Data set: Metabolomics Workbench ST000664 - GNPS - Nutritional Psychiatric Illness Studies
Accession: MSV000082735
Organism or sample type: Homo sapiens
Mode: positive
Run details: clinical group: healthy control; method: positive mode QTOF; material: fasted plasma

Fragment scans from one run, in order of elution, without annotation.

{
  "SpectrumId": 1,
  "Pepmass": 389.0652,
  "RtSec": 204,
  "peak_mz": [116.9679,195.0361,371.0555,389.0642],
  "h": [29.9,100.0,20.3,7.0]
}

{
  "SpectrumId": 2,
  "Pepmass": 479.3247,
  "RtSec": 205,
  "peak_mz": [59.0628,116.9699,285.2335,314.9730,314.9960,369.1655,438.3385,443.3747,444.3350,461.3658,461.3865,467.6537,479.3261],
  "h": [56.2,2.3,3.6,5.7,4.3,4.1,3.4,5.1,2.3,3.4,16.1,4.6,100.0]
}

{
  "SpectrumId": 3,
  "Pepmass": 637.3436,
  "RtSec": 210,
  "peak_mz": [165.0314,241.0650,297.1263,337.0321,353.1863,393.0847,502.8140,517.2507,525.1924,525.2174,581.2456,581.2747,581.3156,620.4292,628.9377,635.2786,637.3395],
  "h": [2.5,0.7,1.5,1.1,7.9,0.7,0.6,0.5,1.9,2.3,6.8,12.0,1.5,1.0,1.8,0.6,100.0]
}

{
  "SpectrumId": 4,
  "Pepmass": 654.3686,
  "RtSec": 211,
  "peak_mz": [353.1862,581.2726,637.3380,654.3637],
  "h": [5.5,13.7,100.0,14.0]
}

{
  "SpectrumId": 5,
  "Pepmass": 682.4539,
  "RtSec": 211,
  "peak_mz": [59.0614,133.0855,353.1793,503.4265,525.2384,600.3889,637.3378,637.3668,665.3485,665.4519,673.9767,682.4551],
  "h": [11.6,2.2,3.9,3.1,1.6,2.5,12.0,10.1,3.1,9.8,3.6,100.0]
}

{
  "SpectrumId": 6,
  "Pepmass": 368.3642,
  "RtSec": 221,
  "peak_mz": [59.0627,351.2334,368.3615],
  "h": [100.0,4.4,30.8]
}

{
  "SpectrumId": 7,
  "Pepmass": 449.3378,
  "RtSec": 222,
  "peak_mz": [59.0627,195.0374,449.3391],
  "h": [100.0,4.2,98.6]
}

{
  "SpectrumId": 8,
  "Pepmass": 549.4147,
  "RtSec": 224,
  "peak_mz": [57.0710,85.1013,87.0416,89.0623,133.0853,175.0990,177.1112,195.0344,199.1281,221.1338,237.0817,251.2027,252.1991,279.2300,341.3389,368.3322,381.2863,414.7636,489.2656,503.2973,505.9699,532.4391,532.4588,540.9044,549.4160],
  "h": [1.5,1.6,1.9,4.2,5.9,2.1,3.1,3.7,1.9,1.5,2.1,1.2,7.6,3.3,2.9,1.5,6.1,4.0,4.3,1.8,1.8,7.2,1.4,30.1,100.0]
}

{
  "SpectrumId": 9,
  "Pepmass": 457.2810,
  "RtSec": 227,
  "peak_mz": [323.2258,337.2416,341.2359,345.1606,396.9906,397.2636,401.2215,457.2849],
  "h": [97.5,7.0,17.8,4.5,12.2,14.4,14.9,100.0]
}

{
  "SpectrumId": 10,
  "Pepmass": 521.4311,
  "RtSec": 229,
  "peak_mz": [59.0625,184.0710,195.0371,356.9702,460.2436,461.2751,521.4308],
  "h": [41.1,12.0,27.6,4.0,13.6,19.0,100.0]
}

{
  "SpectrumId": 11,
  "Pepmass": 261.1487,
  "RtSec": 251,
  "peak_mz": [54.9868,98.9754,99.9782,114.0657,140.0022,141.0120,158.9980,159.9955,160.0338,200.0186,201.0589],
  "h": [7.8,100.0,44.1,11.2,24.8,24.9,34.6,30.9,4.4,14.8,9.9]
}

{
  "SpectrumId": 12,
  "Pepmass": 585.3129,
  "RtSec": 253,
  "peak_mz": [116.9676,195.0366,371.2268,585.3076],
  "h": [9.3,100.0,4.8,24.1]
}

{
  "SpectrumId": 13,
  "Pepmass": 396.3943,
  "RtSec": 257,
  "peak_mz": [59.0629,71.0858,101.0593,113.1311,149.0227,249.0775,261.1461,379.2120,379.3527,396.3965],
  "h": [52.6,5.6,11.6,8.4,100.0,9.5,12.7,41.7,5.6,36.3]
}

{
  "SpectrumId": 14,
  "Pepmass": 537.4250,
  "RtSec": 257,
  "peak_mz": [59.0624,195.0359,281.0554,282.0468,375.2953,405.8423,416.0302,417.1594,433.2938,445.3522,479.3755,504.1117,535.7193,537.4269],
  "h": [26.1,6.9,2.1,2.7,1.4,1.2,2.1,4.1,3.1,1.9,1.6,1.1,1.4,100.0]
}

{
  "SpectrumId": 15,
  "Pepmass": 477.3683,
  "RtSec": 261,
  "peak_mz": [59.0626,100.1113,177.1159,195.0354,217.0147,229.0039,234.8889,315.1615,372.9431,373.0644,375.1335,379.0870,404.2114,416.9657,417.0616,417.1566,417.1804,417.2194,417.2799,435.1519,435.1666,436.1060,442.3181,460.2605,460.2986,477.3709],
  "h": [48.0,4.8,2.8,18.2,3.9,14.5,3.3,5.2,3.1,2.1,4.1,3.1,7.5,5.4,4.3,15.2,3.3,4.3,4.3,4.4,13.9,2.2,10.1,2.3,6.8,100.0]
}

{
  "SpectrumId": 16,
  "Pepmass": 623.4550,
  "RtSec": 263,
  "peak_mz": [59.0649,184.0769,195.0341,260.1560,371.0403,371.0530,429.2177,429.3654,540.2427,545.2816,563.2007,565.4109,605.4542,606.2983,606.5346,623.4584],
  "h": [13.9,1.2,1.3,1.5,0.9,3.9,1.4,0.9,1.0,1.6,1.6,1.1,2.2,2.8,1.1,100.0]
}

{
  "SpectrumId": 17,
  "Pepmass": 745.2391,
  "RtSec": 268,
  "peak_mz": [59.0638,60.0663,163.1093,184.0786,219.1752,356.0722,596.3668,745.2392],
  "h": [10.6,1.0,2.1,6.2,9.2,1.6,3.0,100.0]
}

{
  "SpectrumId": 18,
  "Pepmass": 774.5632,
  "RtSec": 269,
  "peak_mz": [184.0728,756.5523,774.5596],
  "h": [22.0,50.5,100.0]
}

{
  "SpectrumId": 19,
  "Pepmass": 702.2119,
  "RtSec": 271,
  "peak_mz": [207.0316,223.0633,267.0007,281.0510,297.0844,341.0186,355.0701,371.1017,429.0890,445.1227,651.1445,667.1757,702.2138],
  "h": [3.1,13.0,13.3,19.6,10.9,27.8,74.7,59.7,51.1,41.9,4.9,10.6,100.0]
}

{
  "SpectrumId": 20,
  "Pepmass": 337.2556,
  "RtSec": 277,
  "peak_mz": [59.0643,201.0442,277.0219,279.0934,320.1824],
  "h": [34.5,24.5,35.8,100.0,4.8]
}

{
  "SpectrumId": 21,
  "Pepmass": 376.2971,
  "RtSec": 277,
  "peak_mz": [95.0871,107.0718,151.1553,256.9635,267.2716,315.9952,341.3055,359.3163,374.2764,374.3036,376.2948],
  "h": [2.1,4.4,3.9,12.7,1.7,27.5,29.7,17.0,4.1,4.1,100.0]
}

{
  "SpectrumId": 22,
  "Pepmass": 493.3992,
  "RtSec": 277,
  "peak_mz": [59.0629,195.0325,238.9933,239.0107,299.1032,307.1096,310.8954,363.1654,364.1828,440.2832,476.2977,476.3131,493.3979],
  "h": [78.3,4.8,21.4,10.7,6.0,12.1,24.4,46.2,13.2,10.9,45.3,15.1,100.0]
}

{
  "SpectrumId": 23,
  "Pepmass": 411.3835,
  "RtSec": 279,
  "peak_mz": [67.0559,109.1024,127.1122,149.0231,217.0181,232.9805,267.2663,321.3177,338.3432,393.3803,411.3849],
  "h": [7.0,57.0,9.7,7.5,100.0,4.3,6.0,4.2,27.5,6.3,69.7]
}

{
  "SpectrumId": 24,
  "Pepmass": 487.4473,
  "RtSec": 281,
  "peak_mz": [59.0636,232.9838,250.9893,270.2437,293.2118,324.9084,427.0026,427.0191,445.3665],
  "h": [100.0,10.3,4.8,40.7,10.3,21.6,10.8,24.0,35.6]
}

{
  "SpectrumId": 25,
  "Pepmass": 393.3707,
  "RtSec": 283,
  "peak_mz": [59.0624,67.0563,109.1024,149.0235,150.0273,151.0298,168.0339,281.1611,292.2003,302.1885,375.3633,376.2590,393.3743],
  "h": [4.6,4.9,29.7,64.0,22.5,15.7,4.6,9.8,4.2,12.1,4.8,100.0,48.0]
}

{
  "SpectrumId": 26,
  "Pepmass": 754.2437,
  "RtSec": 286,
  "peak_mz": [58.0697,59.0630,134.0733,134.1240,509.1833,565.2437,621.3120,621.3314,622.3257,671.1652,691.2900,694.3558,694.3796,695.2450,698.1693,698.2001,713.2681,737.2496,754.2483],
  "h": [4.4,5.6,4.8,6.7,16.8,3.9,58.8,8.3,24.8,7.5,8.7,14.7,14.2,9.8,10.9,24.0,6.6,26.4,100.0]
}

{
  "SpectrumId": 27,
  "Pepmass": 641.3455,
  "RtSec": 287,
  "peak_mz": [511.1908,512.1935,567.2524,568.2567,623.3195,624.3201,641.3480],
  "h": [12.4,17.5,5.8,16.3,5.0,100.0,13.9]
}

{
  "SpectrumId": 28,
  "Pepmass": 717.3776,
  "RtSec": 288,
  "peak_mz": [97.0775,184.0731,610.2580,621.2951,622.3033,643.2758,643.3088,644.2990,699.2422,699.5521,717.3729],
  "h": [54.5,41.4,3.7,5.0,3.8,12.8,3.8,62.9,2.7,5.3,100.0]
}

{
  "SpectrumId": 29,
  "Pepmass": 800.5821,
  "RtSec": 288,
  "peak_mz": [184.0735,509.1927,621.3086,638.3295,782.5692,800.5778],
  "h": [29.3,4.8,23.4,8.1,85.1,100.0]
}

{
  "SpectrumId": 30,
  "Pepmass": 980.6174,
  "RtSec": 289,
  "peak_mz": [621.3141,643.2921,950.4378,950.9399,980.6285],
  "h": [8.7,100.0,20.9,10.9,27.2]
}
